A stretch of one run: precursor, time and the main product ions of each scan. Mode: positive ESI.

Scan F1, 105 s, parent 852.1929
m/z,intensidade
623.035,9
622.038,16
233.144,7
232.179,5
231.167,86
230.157,29
229.155,100
225.124,5
215.137,8
204.076,5
202.084,5
185.163,9
86.098,25

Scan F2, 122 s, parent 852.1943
m/z,intensidade
818.112,4
689.194,3
623.039,7
622.031,17
528.169,4
390.057,4
359.701,4
287.056,3
274.094,4
233.144,7
232.173,13
231.170,100
229.154,9
204.086,4
185.162,6
162.075,3
116.071,6
86.088,3

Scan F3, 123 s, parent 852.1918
m/z,intensidade
622.035,22
612.346,3
506.169,3
472.157,4
337.045,4
233.155,5
232.174,11
231.170,100
229.156,11
226.079,3
204.082,4
185.159,6
132.100,5
116.068,7

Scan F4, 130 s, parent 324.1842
m/z,intensidade
235.110,6
218.805,7
215.142,22
203.088,7
201.120,7
199.118,6
195.082,6
194.103,100
181.100,6
175.123,12
172.104,7
172.060,6
154.048,6
149.050,6
138.088,8
130.089,6
110.073,12
86.097,12

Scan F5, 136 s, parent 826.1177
m/z,intensidade
624.032,2
623.032,14
622.029,100
206.098,3
205.097,21
189.074,6
188.070,50
146.060,4

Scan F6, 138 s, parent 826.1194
m/z,intensidade
624.029,2
623.032,12
622.029,100
206.100,2
205.096,18
189.073,7
188.070,52
146.061,2

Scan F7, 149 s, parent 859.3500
m/z,intensidade
705.346,11
704.350,45
690.243,10
632.322,9
532.265,11
528.201,15
501.257,12
431.223,9
366.135,50
326.112,11
325.118,11
292.107,10
274.091,18
204.086,100
186.077,14
173.093,19
168.067,17
163.061,58

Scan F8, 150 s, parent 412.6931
m/z,intensidade
362.202,18
313.147,17
305.179,12
224.108,27
223.106,100
217.113,18
215.134,32
215.101,16
200.134,18
199.099,12
185.093,16
183.110,18
169.137,20
155.081,43
136.075,27
130.050,12
129.103,16
120.081,19

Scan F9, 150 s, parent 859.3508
m/z,intensidade
706.354,9
705.341,13
704.342,48
690.244,13
532.258,11
528.195,9
501.261,9
454.208,10
367.141,14
366.140,50
325.116,18
274.136,7
204.086,100
186.074,20
173.092,23
168.065,14
163.059,73
85.028,7

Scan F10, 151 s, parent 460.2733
m/z,intensidade
260.199,40
215.138,23
212.099,27
201.087,25
199.071,25
197.125,41
188.072,25
187.069,100
183.075,91
159.077,65
157.132,62
155.079,27
147.113,63
141.065,38
130.085,54
129.103,40
102.054,25
86.098,57

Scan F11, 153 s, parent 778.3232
m/z,intensidade
776.396,7
705.347,9
704.346,44
532.257,7
501.274,10
366.138,31
330.198,6
329.191,9
205.091,7
204.086,100
186.079,16
173.091,44
168.069,16
163.060,29
145.045,8
138.056,10
127.039,6
126.056,8

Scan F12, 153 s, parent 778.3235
m/z,intensidade
775.370,9
705.350,18
704.343,44
533.268,13
532.270,16
501.273,10
431.213,9
366.139,39
325.115,8
274.139,15
205.091,16
204.085,100
186.075,15
174.093,7
173.091,41
163.059,35
145.050,17
138.053,8

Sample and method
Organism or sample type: Mus musculus
MS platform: maXis
Run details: background: antibiotic treated (ampicillin, vancomycin, neomycin, metronidazole); material: ileum; extract: methanol-water (7:3); method: C18 reverse phase, ESI positive, maXis Impact HD; treatment: gavage of phenylalanocholic, leucocholic and tyrosocholic acid mix; health: healthy
Dataset: Antibiotic Mice All Tissue
Tags: Antibiotics, Bile Acids, Mice tissue
